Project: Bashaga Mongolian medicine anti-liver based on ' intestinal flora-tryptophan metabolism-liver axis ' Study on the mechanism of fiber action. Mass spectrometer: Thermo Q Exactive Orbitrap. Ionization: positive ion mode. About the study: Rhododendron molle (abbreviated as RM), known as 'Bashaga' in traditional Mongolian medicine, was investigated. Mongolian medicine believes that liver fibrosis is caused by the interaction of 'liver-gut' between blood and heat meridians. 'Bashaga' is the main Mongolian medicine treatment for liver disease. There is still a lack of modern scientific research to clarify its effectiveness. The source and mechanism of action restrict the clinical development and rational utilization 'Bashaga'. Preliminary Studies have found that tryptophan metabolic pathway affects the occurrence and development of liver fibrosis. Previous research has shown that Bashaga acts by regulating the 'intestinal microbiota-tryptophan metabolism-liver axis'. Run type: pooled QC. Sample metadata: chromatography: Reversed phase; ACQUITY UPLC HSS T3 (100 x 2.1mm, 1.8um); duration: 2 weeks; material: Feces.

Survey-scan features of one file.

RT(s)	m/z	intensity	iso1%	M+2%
346	330.2640	7.6e5	19	-
346	245.2265	7.4e5	-	-
346	385.2375	6.5e5	-	-
346	180.9901	4.1e5	-	-
346	110.5191	3.7e5	-	-
346	307.2633	3.6e5	-	-
346	112.5201	3.5e5	-	-
346	224.0119	3.1e5	-	-
346	387.1992	2.8e5	-	-
346	159.9693	2.5e5	-	-
346	179.1433	2.4e5	-	-
346	213.9831	2.2e5	-	-
346	243.2110	1.8e5	-	-
346	165.1277	1.8e5	-	-
346	199.1695	1.8e5	-	-
346	130.1643	1.7e5	-	-
346	197.1538	1.6e5	-	-
346	290.6206	1.4e5	-	-
346	628.3538	1.4e5	-	-
346	200.9727	1.4e5	-	-
348	284.2949	7.6e5	-	-
348	406.3432	6.2e5	-	-
348	335.2196	5.4e5	21	-
348	272.2950	4.7e5	-	-
348	367.2998	3.8e5	-	-
348	540.2656	3.2e5	-	-
348	248.1491	1.8e5	-	-
350	441.3729	1.1e6	-	-
350	423.3624	6.5e5	-	-
350	489.2312	5.8e5	-	-
350	407.3312	5.7e5	30	-
350	189.1640	4.2e5	-	-
350	507.2699	4.1e5	-	-
350	317.2479	3.5e5	-	-
350	148.1334	3.2e5	-	-
350	492.3536	1.9e5	-	-
352	330.3004	2.0e6	20	-
352	439.3208	1.5e6	29	-
352	443.3524	1.4e6	34	-
352	467.2774	1.4e6	27	-
352	313.2738	1.1e6	23	-
352	449.2665	9.8e5	19	-
352	485.2885	9.5e5	24	-
352	716.3699	9.3e5	40	-
352	317.2688	9.2e5	-	-
352	466.3356	7.1e5	-	-
352	333.1675	5.9e5	-	-
352	304.3001	5.8e5	-	-
352	721.3250	4.9e5	41	-
352	237.1123	4.8e5	-	-
352	177.1640	4.1e5	-	-
352	209.1175	3.8e5	-	-
352	410.2175	3.8e5	-	-
352	554.2811	3.7e5	-	-
352	207.1747	3.1e5	-	-
352	133.1014	3.0e5	-	-
352	293.1750	2.7e5	-	-
352	642.3696	2.6e5	37	-
352	193.1590	2.6e5	-	-
352	426.4054	2.5e5	-	-
352	377.3205	1.8e5	-	-
352	274.2742	1.7e5	-	-
352	239.1433	1.6e5	-	-
352	130.1542	1.5e5	-	-
352	325.2737	1.5e5	-	-
352	247.1695	1.4e5	-	-
352	225.1850	1.4e5	-	-
352	261.1852	1.4e5	-	-
354	375.2897	1.3e6	25	-
354	339.2680	6.9e5	25	-
354	245.1540	2.3e5	-	-
354	395.3311	2.2e5	-	-
356	408.2512	7.4e5	-	-
356	285.2425	5.4e5	-	-
356	415.3210	4.0e5	-	-
356	335.2582	3.9e5	-	-
356	401.2324	3.0e5	-	-
356	261.1075	1.8e5	-	-
359	124.0873	1.9e6	-	-
359	669.4911	9.6e5	35	-
359	448.2437	9.0e5	-	-
359	296.2951	1.6e5	-	-
361	266.2845	9.9e5	-	-
361	343.2636	6.0e5	-	-
361	270.2795	5.4e5	-	-
361	289.1799	1.9e5	-	-
363	309.2577	2.0e6	-	-
363	505.4117	1.6e6	-	-
363	468.3087	1.4e6	-	-
363	616.4267	1.1e6	41	-
363	407.3022	1.0e6	-	-
363	337.2527	9.5e5	-	-
363	414.2158	9.1e5	-	-
363	438.2621	8.9e5	-	-
363	427.3212	5.9e5	-	-
363	459.3475	5.8e5	33	-
363	344.3162	5.8e5	-	-
363	370.2955	5.8e5	-	-
363	486.2305	5.6e5	-	-
363	487.3424	4.5e5	-	-
363	804.4582	4.4e5	31	-
363	282.2793	4.0e5	-	-
363	573.3176	3.9e5	41	-
363	328.3210	3.6e5	-	-
363	463.3284	3.1e5	-	-
363	351.2531	2.9e5	-	-
363	809.4146	2.8e5	-	-
363	327.2684	2.7e5	-	-
363	244.2273	2.6e5	-	-
363	661.4055	2.4e5	-	-
363	515.3712	2.1e5	-	-
363	531.3302	1.9e5	-	-
363	515.3352	1.8e5	-	-
363	412.2544	1.7e5	-	-
363	471.3110	1.5e5	-	-
363	407.2794	1.5e5	-	-
365	457.3679	2.1e6	34	-
365	421.3466	1.8e6	-	-
365	358.2952	1.5e6	-	-
365	582.3430	1.3e6	44	-
365	647.5091	1.1e6	38	-
365	528.3179	6.1e5	33	-
365	427.3565	5.0e5	-	-
365	146.0602	4.9e5	-	-
365	476.2778	3.5e5	-	-
365	192.0656	3.1e5	-	-
365	381.3152	2.6e5	-	-
365	305.2476	1.9e5	-	-
367	323.2219	1.7e6	24	-
367	162.0552	5.3e5	-	-
367	208.0606	2.8e5	-	-
367	580.3266	1.9e5	-	-
369	299.2582	2.3e6	-	-
369	446.2540	2.1e6	33	-
369	135.0807	1.9e6	-	-
369	295.2270	1.4e6	23	-
369	502.2803	1.0e6	28	-
369	346.3319	9.5e5	19	-
369	533.2935	8.9e5	-	-
369	397.2012	7.1e5	-	-
369	295.1179	6.6e5	-	-
369	527.3848	6.4e5	-	-
369	452.4213	5.5e5	30	-
369	133.0650	2.9e5	-	-
369	278.1964	2.9e5	-	-
369	331.2065	2.7e5	-	-
369	132.0811	2.0e5	-	-
369	183.9889	1.6e5	-	-
369	511.3115	1.6e5	-	-
369	256.3000	1.5e5	-	-
372	518.3246	8.3e5	28	-
372	469.3315	5.0e5	-	-
372	473.3630	4.9e5	-	-
372	323.2580	4.6e5	-	-
372	353.2690	4.2e5	-	-
372	319.1906	3.6e5	-	-
372	456.3557	2.6e5	-	-
372	181.1225	2.0e5	-	-
372	499.3398	1.7e5	-	-
374	371.2582	1.9e6	26	-
374	389.2688	1.4e6	28	-
374	374.3630	8.8e5	-	-
374	584.4311	3.7e5	44	-
374	144.0658	3.2e5	-	-
374	339.2895	1.8e5	-	-
374	353.2473	1.6e5	-	-
376	390.3215	1.5e6	21	-
376	630.4060	1.3e6	34	-
376	598.3071	7.5e5	-	-
376	295.1906	6.4e5	-	-
376	448.3250	5.7e5	40	-
376	445.3044	5.7e5	-	-
376	525.3074	4.7e5	-	-
376	268.3002	3.5e5	-	-
376	332.1984	3.5e5	-	-
376	635.3608	2.6e5	-	-
376	353.3529	2.5e5	-	-
376	700.4109	2.4e5	-	-
376	515.2758	2.3e5	-	-
376	617.2777	2.0e5	-	-
376	417.3363	1.8e5	-	-
376	175.1121	1.6e5	-	-
376	130.1642	1.4e5	-	-
376	250.1566	1.4e5	-	-
378	280.2354	4.6e5	-	-
378	424.3424	2.9e5	-	-
378	410.2669	2.5e5	-	-
380	542.3176	1.6e6	28	-
380	337.2351	1.5e6	22	-
380	455.3522	7.5e5	-	-
380	405.3116	3.6e5	-	-
380	225.1487	2.3e5	-	-
380	445.2778	1.9e5	-	-
382	367.2998	8.0e5	30	-
382	483.3447	7.7e5	-	-
382	461.3634	7.1e5	-	-
382	251.1644	6.4e5	-	-
382	879.5472	5.7e5	-	-
382	774.4115	5.6e5	40	-
382	547.2722	4.9e5	-	-
